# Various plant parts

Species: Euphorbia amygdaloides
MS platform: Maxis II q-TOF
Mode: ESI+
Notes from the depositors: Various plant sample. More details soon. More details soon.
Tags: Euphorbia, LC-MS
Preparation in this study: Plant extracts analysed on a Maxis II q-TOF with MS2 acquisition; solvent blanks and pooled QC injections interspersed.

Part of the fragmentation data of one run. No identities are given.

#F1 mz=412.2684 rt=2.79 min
(93.0733 491) | (95.0482 453) | (95.0857 635) | (101.0606 619) | (105.0687 999) | (111.0816 449) | (119.0824 598) | (125.0965 649) | (131.0856 749) | (145.0970 505) | (147.1186 451) | (149.0980 553) | (159.1141 458) | (161.0946 600) | (175.1157 553) | (195.1072 699) | (197.1337 583) | (233.1562 480)

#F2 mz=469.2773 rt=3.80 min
(83.0488 562) | (85.0278 466) | (91.0392 687) | (93.0694 574) | (95.0856 682) | (109.0651 676) | (109.1003 556) | (125.0944 462) | (131.0852 451) | (145.0998 606) | (155.1077 497) | (163.1116 580) | (173.1302 454) | (229.1427 999) | (233.1546 446) | (293.1490 949) | (311.1643 682) | (451.3203 480)

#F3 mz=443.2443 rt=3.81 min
(95.0473 157) | (95.0614 106) | (121.0991 141) | (135.0792 120) | (147.1172 192) | (149.0983 157) | (185.1322 134) | (189.1646 111) | (261.1482 121) | (277.1572 333) | (295.1710 999) | (313.1753 221) | (355.1971 198) | (365.2138 153) | (407.3660 234) | (425.2391 124) | (425.3746 456) | (426.3704 168)

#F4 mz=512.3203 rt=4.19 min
(81.0719 200) | (93.0685 250) | (95.0484 283) | (101.0605 220) | (105.0688 262) | (107.0844 276) | (109.0622 215) | (119.0850 210) | (121.0996 205) | (125.0942 228) | (131.0830 296) | (133.1004 240) | (143.0859 245) | (145.0996 229) | (149.0981 290) | (159.1152 219) | (161.0957 235) | (512.3182 999)

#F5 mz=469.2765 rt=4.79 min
(91.0381 712) | (91.0529 999) | (93.0689 791) | (95.0481 537) | (95.0853 548) | (97.0279 580) | (107.0856 625) | (109.0987 869) | (117.0705 624) | (119.0858 725) | (121.1016 625) | (125.0970 570) | (131.0844 971) | (145.0497 823) | (145.1002 752) | (229.1416 764) | (273.1805 542) | (451.3156 737)

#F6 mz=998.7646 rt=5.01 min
(95.0839 25) | (121.0997 29) | (137.1330 29) | (175.1061 22) | (187.1492 24) | (267.2156 21) | (283.2023 42) | (397.3120 49) | (403.3275 27) | (421.3468 199) | (422.3461 38) | (439.3561 999) | (439.4176 39) | (440.3567 199) | (455.3503 156) | (456.3664 23) | (490.3858 52)

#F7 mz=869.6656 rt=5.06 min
(175.1497 125) | (273.2252 101) | (379.3013 114) | (397.3085 579) | (398.3077 131) | (409.3384 119) | (415.3185 432) | (416.3259 77) | (425.3028 99) | (427.3526 278) | (428.3553 75) | (437.3369 470) | (438.3473 109) | (439.3561 136) | (455.3477 999) | (456.3625 144) | (833.6543 130) | (851.6564 187)

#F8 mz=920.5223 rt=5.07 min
(81.0701 322) | (91.0547 331) | (93.0721 595) | (107.0862 337) | (119.0858 571) | (125.0961 354) | (131.0859 380) | (145.1009 590) | (147.1150 387) | (227.1300 323) | (229.1441 672) | (233.1523 319) | (241.1418 576) | (255.1700 388) | (257.1902 370) | (267.1568 322) | (273.1876 480) | (920.5167 999)

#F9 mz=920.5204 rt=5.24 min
(79.0545 410) | (81.0703 426) | (91.0534 510) | (93.0696 732) | (95.0844 620) | (105.0694 415) | (107.0859 616) | (109.0999 507) | (117.0698 500) | (119.0837 692) | (121.1013 709) | (133.1008 480) | (145.1019 850) | (229.1432 662) | (241.1434 756) | (269.1725 446) | (273.1822 603) | (920.5246 999)

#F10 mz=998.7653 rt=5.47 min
(121.1002 94) | (175.1453 103) | (273.2180 67) | (329.2445 144) | (337.2308 87) | (379.2972 109) | (397.3093 619) | (398.3087 80) | (437.3367 108) | (439.3554 205) | (455.3480 362) | (456.3576 86) | (457.3661 301) | (458.3623 65) | (473.3609 999) | (473.4156 112) | (474.3661 156) | (508.4011 89)

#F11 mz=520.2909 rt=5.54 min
(183.1175 41) | (225.1250 38) | (267.1726 109) | (277.1584 451) | (278.1642 47) | (295.1692 999) | (296.1718 147) | (313.1801 203) | (337.1790 692) | (338.1811 105) | (355.1892 230) | (365.2109 176) | (383.2199 323) | (384.2257 42) | (425.2299 84) | (443.2415 644) | (444.2451 85) | (469.3294 61)

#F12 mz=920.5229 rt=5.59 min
(91.0546 640) | (93.0705 524) | (95.0856 999) | (105.0681 512) | (107.0850 559) | (121.1012 504) | (131.0836 498) | (133.0991 622) | (145.1015 879) | (147.1170 606) | (159.1175 686) | (229.1442 749) | (241.1447 730) | (255.1668 607) | (267.1549 568) | (273.1858 759) | (347.2219 527) | (920.5334 834)

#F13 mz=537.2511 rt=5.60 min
(105.0319 111) | (109.1002 166) | (149.0599 144) | (149.0965 169) | (177.0914 157) | (177.1268 116) | (235.1114 196) | (249.1258 650) | (250.1364 728) | (267.1369 999) | (269.1195 120) | (281.1545 279) | (291.1383 198) | (309.1454 492) | (325.1390 125) | (327.1566 285) | (338.1822 296) | (371.1642 205)

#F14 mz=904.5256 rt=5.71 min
(81.0714 716) | (85.0644 508) | (95.0850 526) | (119.0850 584) | (131.0863 888) | (133.1003 551) | (147.1156 465) | (227.1324 835) | (229.1400 589) | (233.1513 453) | (239.1743 460) | (241.1419 582) | (259.2050 764) | (269.1747 673) | (273.1837 999) | (275.1946 460) | (349.2368 895) | (904.5275 880)

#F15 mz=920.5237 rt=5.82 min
(81.0705 489) | (93.0697 761) | (95.0863 536) | (109.0662 452) | (117.0686 422) | (119.0857 437) | (121.1005 715) | (131.0860 677) | (133.0994 704) | (135.1176 772) | (145.1002 617) | (147.1194 602) | (159.1165 408) | (161.1297 437) | (229.1445 688) | (259.2043 465) | (333.2447 698) | (920.5281 999)

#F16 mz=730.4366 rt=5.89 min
(121.1019 167) | (131.0867 128) | (133.1021 129) | (139.1137 107) | (167.1098 119) | (217.1565 157) | (241.1422 999) | (259.2076 357) | (275.2026 115) | (333.2441 181) | (395.2409 141) | (435.2713 159) | (475.3091 229) | (499.3404 440) | (500.3471 96) | (515.3309 131) | (517.3593 467) | (730.4418 111)

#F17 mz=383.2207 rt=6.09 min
(135.0808 175) | (147.0773 88) | (149.0972 83) | (163.0767 249) | (173.0972 140) | (211.1136 81) | (225.1245 143) | (243.1361 88) | (253.1210 110) | (267.1755 204) | (277.1544 102) | (285.1860 102) | (295.1690 715) | (296.1722 158) | (313.1790 999) | (314.1834 125) | (365.2086 80) | (383.2220 540)

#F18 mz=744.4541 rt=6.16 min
(85.0295 79) | (107.0850 74) | (153.1253 121) | (181.1251 117) | (229.1418 114) | (255.1584 999) | (257.1892 100) | (259.2089 215) | (275.2066 105) | (333.2429 211) | (349.2382 187) | (409.2606 233) | (449.2883 185) | (489.3205 128) | (513.3577 291) | (529.3514 106) | (531.3660 586) | (532.3659 101)

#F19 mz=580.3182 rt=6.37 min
(207.1007 154) | (247.1339 499) | (251.1435 122) | (263.1404 46) | (265.1567 83) | (269.1122 52) | (275.1410 303) | (276.1461 54) | (291.1308 49) | (293.1523 999) | (294.1567 93) | (309.1481 89) | (313.1429 61) | (335.1583 57) | (353.1725 74) | (363.1930 385) | (364.1966 89) | (511.2701 169)

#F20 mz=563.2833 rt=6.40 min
(105.0704 55) | (165.0940 91) | (205.1243 63) | (207.1004 215) | (221.1279 64) | (233.1533 54) | (247.1350 395) | (253.1273 131) | (253.1516 56) | (265.1563 63) | (269.1102 64) | (275.1427 352) | (291.1367 76) | (293.1522 999) | (311.1647 111) | (353.1724 90) | (363.1940 245) | (364.2033 114)

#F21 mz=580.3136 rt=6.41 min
(165.0884 47) | (207.1011 210) | (247.1332 343) | (251.1423 80) | (263.1400 56) | (265.1542 67) | (275.1427 265) | (276.1461 48) | (291.1370 58) | (293.1529 999) | (294.1541 104) | (309.1465 85) | (313.1390 51) | (335.1622 50) | (353.1740 97) | (363.1942 423) | (511.2667 170) | (512.2715 49)

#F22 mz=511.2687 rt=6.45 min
(119.0855 20) | (157.0840 29) | (235.1117 40) | (247.1482 33) | (251.1423 53) | (275.1411 228) | (276.1473 32) | (293.1524 999) | (294.1557 70) | (335.1569 40) | (335.1872 23) | (353.1726 59) | (363.1957 441) | (364.2002 37) | (441.3556 29) | (459.3723 35) | (511.2647 131)

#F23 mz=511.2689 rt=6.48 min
(143.0841 20) | (235.1092 36) | (247.1466 35) | (251.1415 75) | (275.1410 250) | (276.1445 39) | (293.1527 999) | (294.1538 140) | (335.1643 35) | (353.1729 60) | (363.1954 440) | (364.2032 43) | (459.3727 31) | (511.2644 152)

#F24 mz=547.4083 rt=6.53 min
(149.1298 319) | (199.1169 416) | (203.1398 348) | (211.1390 363) | (217.1205 515) | (252.1418 340) | (277.1537 685) | (293.1471 350) | (294.1551 782) | (295.1669 999) | (310.1540 426) | (313.1885 526) | (365.2025 384) | (437.3394 419) | (453.3424 473) | (469.3363 374) | (489.3455 327) | (547.4133 497)

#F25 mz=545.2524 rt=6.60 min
(105.0321 183) | (235.1079 53) | (247.1445 36) | (251.1418 105) | (252.1482 21) | (265.1627 27) | (275.1408 214) | (276.1434 34) | (293.1526 999) | (294.1515 85) | (363.1955 175) | (364.1920 40) | (397.1754 36) | (413.2672 25) | (528.3406 23) | (545.2512 58)

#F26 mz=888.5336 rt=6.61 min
(91.0532 560) | (93.0678 616) | (131.0840 564) | (135.1168 536) | (147.1175 936) | (165.1254 654) | (195.1329 631) | (229.1389 599) | (255.1613 899) | (259.2052 731) | (267.1570 999) | (269.1740 769) | (275.1964 970) | (309.2046 828) | (333.2408 706) | (349.2369 848) | (543.3566 688) | (888.5238 758)

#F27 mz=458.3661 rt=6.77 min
(173.1314 59) | (191.1413 60) | (199.1422 50) | (243.1717 79) | (245.1897 203) | (261.1852 135) | (315.2279 63) | (316.2399 60) | (329.2448 359) | (330.2482 201) | (405.3146 153) | (406.3143 68) | (423.3228 318) | (424.3250 90) | (439.3533 999) | (440.3576 823) | (441.3622 178) | (458.3689 577)

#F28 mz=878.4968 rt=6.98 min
(109.0987 95) | (124.9991 48) | (163.1102 54) | (171.1198 60) | (184.0745 370) | (189.1072 52) | (189.1606 47) | (229.1426 82) | (309.2219 52) | (313.1734 48) | (421.2725 70) | (550.2673 44) | (626.3013 42) | (720.4005 152) | (751.4061 55) | (792.4294 73) | (832.4318 73) | (878.4990 999)

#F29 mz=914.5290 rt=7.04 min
(81.0720 472) | (95.0862 527) | (105.0679 455) | (119.0826 712) | (121.1015 436) | (131.0810 648) | (135.1149 640) | (159.1145 436) | (171.0476 789) | (185.1310 451) | (229.1393 636) | (229.1560 491) | (241.1420 587) | (275.2054 512) | (349.2365 693) | (439.3508 699) | (457.3658 739) | (914.5217 999)

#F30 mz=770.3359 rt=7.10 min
(106.0265 97) | (124.0385 373) | (173.0943 89) | (253.1599 80) | (263.1442 190) | (281.1586 259) | (291.1393 270) | (309.1454 350) | (327.1552 137) | (369.1713 137) | (499.2309 549) | (552.2177 141) | (581.2578 78) | (640.2743 111) | (682.2765 95) | (710.3170 999) | (711.3218 275) | (770.3370 837)
